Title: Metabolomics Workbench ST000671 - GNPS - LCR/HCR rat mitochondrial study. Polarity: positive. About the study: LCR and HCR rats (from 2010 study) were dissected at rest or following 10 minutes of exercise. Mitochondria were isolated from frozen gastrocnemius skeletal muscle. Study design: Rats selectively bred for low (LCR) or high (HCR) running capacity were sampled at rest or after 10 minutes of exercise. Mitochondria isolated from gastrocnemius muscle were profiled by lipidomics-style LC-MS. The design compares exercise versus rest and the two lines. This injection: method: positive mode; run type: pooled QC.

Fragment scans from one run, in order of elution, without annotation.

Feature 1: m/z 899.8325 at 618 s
339.2888  7, 575.5027  16, 576.5049  26, 577.5178  24, 578.5222  34, 597.4862  10, 598.4913  19, 599.5034  52, 600.5059  100, 601.5176  51, 602.5210  97, 603.5335  32, 604.5372  62, 625.5180  20, 626.5206  40, 628.5380  5, 864.7507  11, 882.7603  88

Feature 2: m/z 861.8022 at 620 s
561.4862  52, 562.4861  90, 563.5026  57, 564.5073  100, 566.5236  42, 573.4888  16, 574.4831  39, 575.4916  18, 575.5123  22, 576.5057  55, 587.5004  59, 588.5060  86, 590.5179  16, 601.5272  22, 602.5181  70, 603.5294  29, 604.5370  84, 844.7394  22

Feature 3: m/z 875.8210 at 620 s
575.5023  56, 576.5067  100, 577.5186  36, 578.5220  67, 601.5185  39, 602.5215  83, 603.5341  11, 604.5374  25, 858.7607  15

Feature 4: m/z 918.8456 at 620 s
88.1136  29, 612.8862  3, 613.8895  39, 614.8901  6, 918.8418  100

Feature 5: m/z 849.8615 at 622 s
549.4881  18, 550.4919  34, 551.5040  32, 552.5070  57, 575.5038  56, 576.5067  100, 577.5200  10, 578.5222  23, 603.5361  4, 604.5390  11, 832.7497  4

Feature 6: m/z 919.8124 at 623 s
613.8910  49, 614.8948  100, 615.8997  14

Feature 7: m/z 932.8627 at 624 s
74.0999  1, 88.1117  3, 100.1098  1, 102.1282  19, 932.8543  100

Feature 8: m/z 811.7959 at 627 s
184.0730  7, 185.0739  1, 253.2505  1, 509.4608  1, 510.4733  1, 523.4629  2, 524.4702  1, 537.4837  6, 538.4901  11, 551.5026  2, 552.5081  3, 565.5074  1, 565.5288  1, 566.5173  3, 594.5389  1, 672.6525  1, 738.7124  3, 811.7905  100

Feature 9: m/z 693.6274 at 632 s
135.1185  13, 148.1172  6, 190.1640  5, 205.1872  5, 234.2285  5, 244.2126  6, 288.2752  8, 369.3404  10, 369.3545  33, 370.3543  99, 371.3575  100, 372.3597  44, 693.6220  68

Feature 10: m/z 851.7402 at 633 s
550.4907  4, 551.5032  35, 552.5070  57, 577.5193  59, 578.5222  100

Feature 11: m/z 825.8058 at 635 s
523.4685  2, 524.4740  4, 551.5051  19, 552.5060  38, 579.5319  3, 580.5370  5, 752.7211  3, 825.8015  100

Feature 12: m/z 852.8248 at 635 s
550.4905  6, 551.4996  24, 552.5062  53, 553.5089  53, 577.5178  26, 578.5214  85, 579.5245  100

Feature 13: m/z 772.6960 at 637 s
100.1141  42, 184.0726  22, 343.1852  18, 344.2005  6, 772.6909  100

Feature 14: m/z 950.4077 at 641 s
88.1141  3, 601.5347  3, 605.5336  2, 612.8831  5, 613.8915  18, 644.9741  3, 645.9459  52, 646.9495  9, 677.5551  5, 950.4085  100

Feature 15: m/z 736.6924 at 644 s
88.0771  47, 88.0846  9, 88.1134  100, 185.0749  5, 334.1604  10, 369.3501  6, 431.2836  21, 579.5374  6, 683.5701  13, 701.5581  4, 701.5717  14, 701.6150  6

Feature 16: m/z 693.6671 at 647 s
369.3512  53, 370.3545  100

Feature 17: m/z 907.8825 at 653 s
59.0638  36, 577.5214  31, 578.5200  35, 578.5449  5, 579.5304  93, 604.5560  18, 605.5488  83, 606.5530  90, 607.5605  79, 608.5649  100, 610.5654  10, 625.5074  16, 633.5737  28, 634.5741  39, 904.9410  5

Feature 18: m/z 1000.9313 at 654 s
88.1125  11, 100.1138  6, 350.3355  2, 689.6537  6, 1000.9324  100

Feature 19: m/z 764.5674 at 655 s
88.1112  4, 102.1279  12, 184.0733  5, 579.5250  33, 764.5679  100

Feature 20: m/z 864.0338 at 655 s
563.5385  47, 564.5432  100, 577.5218  12, 578.5209  22, 589.5553  46, 590.5601  98, 846.8025  27

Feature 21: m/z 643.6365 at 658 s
147.1189  5, 233.2286  4, 369.3536  63, 370.3558  100

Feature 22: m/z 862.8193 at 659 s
561.5233  6, 563.5344  53, 565.5533  42, 575.4973  14, 577.5133  11, 589.5519  99, 591.5659  8, 603.5355  6, 845.7973  11, 862.8106  100

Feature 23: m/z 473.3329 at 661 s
368.9707  5, 378.9121  9, 413.2714  48, 473.3375  100

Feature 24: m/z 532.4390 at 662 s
88.1166  19, 143.0145  33, 329.2242  64, 403.2380  10, 515.3596  57, 515.4016  100, 515.4182  80, 532.4406  35

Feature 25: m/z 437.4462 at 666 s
88.1135  22, 437.4501  100

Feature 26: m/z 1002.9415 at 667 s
88.1143  5, 100.1108  9, 901.7970  28, 1002.9529  100

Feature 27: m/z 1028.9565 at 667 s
88.1149  9, 100.1109  3, 1028.9614  100

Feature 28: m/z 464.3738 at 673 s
74.0983  40, 88.1176  10, 102.1277  7, 325.9208  4, 341.0175  20, 404.0327  18, 429.0907  37, 431.0807  14, 464.3720  100

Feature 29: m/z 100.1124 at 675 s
53.0405  7, 55.0581  100, 58.0667  7, 83.0878  69, 100.1144  90

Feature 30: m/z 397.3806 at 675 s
88.1088  4, 88.1145  2, 95.0937  7, 119.0854  2, 149.1306  2, 337.0076  6, 397.3830  100

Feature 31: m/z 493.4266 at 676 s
102.1282  100, 103.1305  34, 329.2409  5

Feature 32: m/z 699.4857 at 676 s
579.5381  5, 579.5572  6, 601.5106  32, 601.5489  6, 699.4935  100

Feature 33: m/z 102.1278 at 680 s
58.0673  2, 60.0480  12, 60.0846  20, 74.0983  1, 102.1302  100

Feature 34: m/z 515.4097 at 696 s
88.1143  23, 102.1304  5, 143.0181  16, 329.2149  4, 345.0572  8, 411.0007  18, 437.2158  54, 455.2196  34, 455.2437  10, 515.4158  100

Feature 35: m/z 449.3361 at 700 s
59.0630  16, 102.1246  3, 263.0236  1, 268.9069  1, 284.9638  3, 323.0219  1, 328.9506  4, 354.9436  1, 361.0373  4, 371.9589  1, 388.9632  5, 388.9799  1, 389.0215  5, 431.1122  2, 449.3340  100

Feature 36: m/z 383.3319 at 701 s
88.1191  2, 263.0012  3, 322.9559  9, 322.9934  5, 383.3303  100

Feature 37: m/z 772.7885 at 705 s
100.1100  4, 111.1160  3, 125.1360  2, 153.1652  4, 184.0727  52, 293.2526  5, 344.1943  7, 381.1846  6, 419.3844  4, 475.5220  40, 690.5917  7, 707.4613  6, 755.7526  59, 755.7952  15, 770.1234  9, 772.7870  100

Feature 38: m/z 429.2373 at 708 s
165.0910  5, 429.2402  100

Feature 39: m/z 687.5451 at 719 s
687.1677  26, 687.1861  21, 687.3091  9, 687.3375  8, 687.3652  8, 687.4051  29, 687.4463  27, 687.4894  3, 687.5469  100

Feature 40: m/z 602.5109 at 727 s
88.1128  25, 212.1194  19, 417.2475  13, 525.2213  5, 602.5153  100

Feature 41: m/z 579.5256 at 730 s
579.2760  8, 579.2983  1, 579.3284  7, 579.3598  15, 579.3787  12, 579.4047  7, 579.5334  100

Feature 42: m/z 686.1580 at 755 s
123.1123  4, 343.0194  5, 468.3816  5, 521.8280  1, 649.6155  2, 686.1597  100

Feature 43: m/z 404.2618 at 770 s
88.1152  38, 104.9960  46, 107.9695  21, 214.9490  59, 277.9913  100, 297.0826  17, 300.9204  35, 318.9335  54, 325.8845  36, 343.9312  56

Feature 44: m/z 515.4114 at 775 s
88.1115  29, 102.1249  10, 143.0244  15, 329.2221  18, 455.2202  100

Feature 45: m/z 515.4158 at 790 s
88.1134  16, 102.1279  3, 143.0148  19, 329.2173  17, 455.2206  47, 515.4158  100

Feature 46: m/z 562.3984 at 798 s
88.1138  3, 562.3985  100

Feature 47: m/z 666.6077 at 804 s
184.0719  6, 369.3514  100, 666.6141  42

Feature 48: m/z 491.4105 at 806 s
100.1125  100, 101.1171  46, 387.0797  24

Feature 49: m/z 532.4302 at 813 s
143.0147  11, 329.2158  23, 515.3647  6, 515.4114  100, 532.4349  48

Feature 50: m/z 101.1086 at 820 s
55.0567  14, 56.0603  19, 59.0631  19, 84.0894  32, 101.1115  100

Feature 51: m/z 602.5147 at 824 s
88.1135  32, 212.1099  22, 525.2269  28, 602.5149  100

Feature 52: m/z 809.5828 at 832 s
184.0768  5, 750.5125  12, 809.5846  100

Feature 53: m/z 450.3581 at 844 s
59.0620  18, 88.1148  4, 185.0404  6, 365.1081  100

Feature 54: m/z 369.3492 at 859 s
88.1125  2, 291.0247  2, 310.1756  2, 369.3513  100

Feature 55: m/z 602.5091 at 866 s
88.1122  42, 212.1191  31, 417.2598  17, 602.5140  100

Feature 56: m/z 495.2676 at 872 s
413.2653  100, 495.2671  26

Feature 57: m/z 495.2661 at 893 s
413.2656  100, 495.2621  25

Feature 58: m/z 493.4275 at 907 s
102.1284  100, 103.1312  31

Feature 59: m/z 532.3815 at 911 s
143.0168  8, 329.2178  22, 515.4089  100, 532.3828  44

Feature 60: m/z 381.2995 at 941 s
102.1283  7, 220.9129  2, 238.9306  4, 260.9021  2, 260.9571  13, 320.9296  2, 320.9448  15, 381.2986  100
